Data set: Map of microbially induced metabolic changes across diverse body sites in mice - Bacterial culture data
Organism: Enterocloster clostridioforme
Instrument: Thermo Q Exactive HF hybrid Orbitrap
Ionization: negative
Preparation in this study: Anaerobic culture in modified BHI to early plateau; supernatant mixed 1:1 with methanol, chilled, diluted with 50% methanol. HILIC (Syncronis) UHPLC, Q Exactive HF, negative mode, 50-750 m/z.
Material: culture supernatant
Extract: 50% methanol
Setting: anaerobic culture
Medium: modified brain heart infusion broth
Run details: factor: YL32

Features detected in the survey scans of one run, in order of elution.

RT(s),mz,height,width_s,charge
449,369.224,1.3e4,5,-
450,181.071,1.2e4,18,-
450,546.291,1.1e4,8,-
450,240.098,1.1e4,5,-
450,288.122,1.1e4,5,-
450,134.865,5.8e4,11,-
450,213.123,4.7e4,11,1
450,153.031,4.0e4,3,-
450,749.348,3.6e4,21,-
450,192.928,3.5e4,5,-
451,134.864,8.9e4,9,-
451,98.971,3.5e4,25,-
451,113.007,3.0e4,8,-
451,245.095,1.6e4,10,-
451,457.192,1.3e4,6,1
451,364.186,1.1e4,6,-
452,136.862,3.5e4,11,-
453,373.004,5.7e4,3,-
453,372.212,4.1e4,8,1
453,135.970,4.0e4,57,-
453,111.020,3.4e4,5,-
453,235.108,2.8e4,4,1
453,123.911,1.1e4,24,-
454,332.099,9.0e4,56,-
454,166.053,8.8e4,67,-
454,284.098,4.3e4,56,-
454,304.132,2.3e4,4,-
454,332.107,1.7e4,57,1
454,585.302,1.2e4,6,1
454,181.072,1.0e4,5,-
454,291.145,5.5e4,4,1
454,337.150,4.1e4,4,1
454,298.176,2.5e4,5,1
454,210.124,2.3e4,4,-
454,396.031,1.6e4,4,-
454,344.181,1.3e4,4,-
455,249.807,4.5e4,27,-
455,554.231,1.9e4,5,-
456,112.993,1.2e4,8,-
457,193.072,4.0e4,5,-
457,524.253,1.7e4,4,-
457,113.007,6.7e4,7,-
457,520.908,2.3e4,11,-
457,588.895,1.1e4,11,-
457,112.977,1.1e4,6,-
457,572.273,1.0e4,3,-
457,112.995,1.0e4,4,-
457,604.869,9.9e3,11,-
458,384.933,7.9e4,11,1
458,112.963,6.5e4,4,-
458,210.087,6.3e4,4,1
458,332.920,4.7e4,13,1
458,452.921,4.4e4,11,1
458,400.907,2.6e4,14,-
458,409.244,2.4e4,5,1
458,468.894,1.7e4,14,-
458,470.223,1.7e4,8,1
458,536.881,1.3e4,11,-
458,591.237,1.2e4,7,-
458,611.265,1.2e4,4,-
458,429.233,1.1e4,5,-
458,488.059,9.8e3,13,-
459,272.160,9.1e4,4,1
459,628.261,3.7e4,5,1
459,184.072,2.8e4,7,-
459,123.911,1.7e4,6,-
459,112.995,1.1e4,11,-
459,340.147,1.1e4,5,-
460,113.989,1.2e4,20,-
460,343.197,9.8e3,5,-
460,584.234,9.8e3,6,1
460,516.247,8.9e4,6,1
460,257.077,6.7e4,5,1
460,112.963,6.0e4,9,-
460,114.055,2.6e4,5,-
460,586.285,2.1e4,5,1
460,182.042,2.0e4,5,-
461,401.239,2.6e4,5,1
461,629.328,1.6e4,5,1
461,350.170,1.4e4,8,-
461,745.321,9.8e3,6,1
462,187.108,7.4e4,5,-
462,226.130,4.7e4,4,-
462,84.990,4.4e4,37,-
462,357.213,4.3e4,5,1
462,302.171,3.4e4,5,1
462,123.911,1.7e4,8,-
462,621.215,1.4e4,11,-
462,272.135,1.1e4,4,-
462,255.095,1.0e4,5,-
462,289.150,9.9e3,4,-
462,318.144,9.9e3,5,-
462,378.176,9.9e3,5,-
463,344.181,2.7e4,5,1
463,447.223,2.4e4,7,1
463,371.228,2.0e4,7,-
463,387.223,1.7e4,9,1
463,112.993,1.1e4,17,-
463,112.978,1.1e4,11,-
463,274.118,1.0e4,3,-
464,156.077,7.7e4,4,-
464,112.963,4.4e4,11,-
464,657.323,4.3e4,14,1
464,415.197,2.1e4,6,1
464,359.132,1.8e4,5,-
464,618.257,1.5e4,8,1
464,283.053,1.1e4,5,-
464,224.064,9.8e3,4,-
465,215.066,8.2e4,5,1
465,284.160,7.3e4,6,1
465,113.007,6.0e4,8,-
465,470.187,4.2e4,5,1
465,352.147,1.0e4,5,-
466,221.092,7.2e4,4,1
466,231.134,6.3e4,5,1
466,243.061,5.8e4,5,1
466,588.195,4.8e4,4,1
466,228.098,3.9e4,5,1
466,328.186,3.2e4,5,1
466,193.072,2.6e4,5,-
466,237.098,2.1e4,5,-
466,244.129,1.7e4,4,-
466,336.155,1.3e4,3,-
466,289.079,1.1e4,4,-
466,277.118,8.7e4,4,1
466,309.132,4.3e4,5,1
466,363.187,3.4e4,5,-
466,358.171,3.1e4,5,1
466,243.145,2.8e4,5,-
466,401.067,2.3e4,5,-
466,332.138,2.3e4,5,-
466,523.213,1.5e4,6,1
466,470.260,1.3e4,5,-
466,482.296,1.2e4,4,-
467,409.182,4.4e4,5,1
467,511.286,1.5e4,4,-
467,345.105,1.4e4,4,-
468,358.197,9.2e4,5,1
468,258.145,7.5e4,4,-
468,272.160,4.5e4,5,-
468,121.913,3.5e4,36,-
468,380.181,1.4e4,5,-
468,730.375,1.0e4,4,-
468,326.132,1.0e4,4,-
469,615.312,2.4e4,7,1
469,511.215,1.9e4,5,1
469,431.249,1.1e4,4,-
469,309.155,1.0e4,5,-
470,219.080,3.8e4,4,-
470,357.213,3.2e4,4,-
470,215.103,2.3e4,8,-
470,304.129,1.4e4,4,-
471,495.187,6.3e4,5,1
471,383.228,2.8e4,14,-
471,384.173,2.8e4,4,-
471,358.124,1.8e4,5,-
471,323.082,1.4e4,5,-
471,304.132,1.1e4,3,-
471,563.174,9.9e3,5,-
472,314.134,1.9e4,5,1
472,503.197,1.1e4,8,-
472,348.158,1.0e4,8,-
472,427.254,1.0e4,17,-
472,279.097,3.4e4,4,1
472,540.228,1.6e4,4,-
472,260.103,1.3e4,3,-
473,415.218,1.4e4,6,-
474,316.132,2.5e4,4,-
474,336.155,1.9e4,8,1
474,285.105,1.4e4,4,-
474,373.207,1.4e4,6,1
475,478.178,7.5e4,4,1
475,486.255,1.8e4,4,-
475,531.258,1.5e4,3,1
475,315.166,1.3e4,5,-
475,432.172,1.3e4,3,-
475,329.181,9.9e3,4,-
476,643.310,6.6e4,5,1
476,152.995,3.2e4,5,-
476,292.129,2.6e4,4,-
476,316.113,2.5e4,4,-
476,387.223,1.3e4,4,-
476,324.080,4.1e4,4,-
476,251.102,3.2e4,4,-
476,356.181,2.3e4,5,1
476,273.087,1.7e4,5,-
476,327.129,1.3e4,4,-
476,480.280,1.1e4,7,-
476,374.170,1.1e4,16,-
477,293.113,8.1e4,3,-
477,343.197,3.8e4,3,-
477,512.270,3.6e4,5,1
477,346.142,2.8e4,4,1
477,644.338,2.0e4,5,1
477,421.207,1.6e4,3,-
477,348.155,1.5e4,3,-
477,439.218,1.1e4,8,-
477,444.244,1.1e4,4,-
478,134.864,9.0e4,14,-
478,270.145,6.8e4,5,1
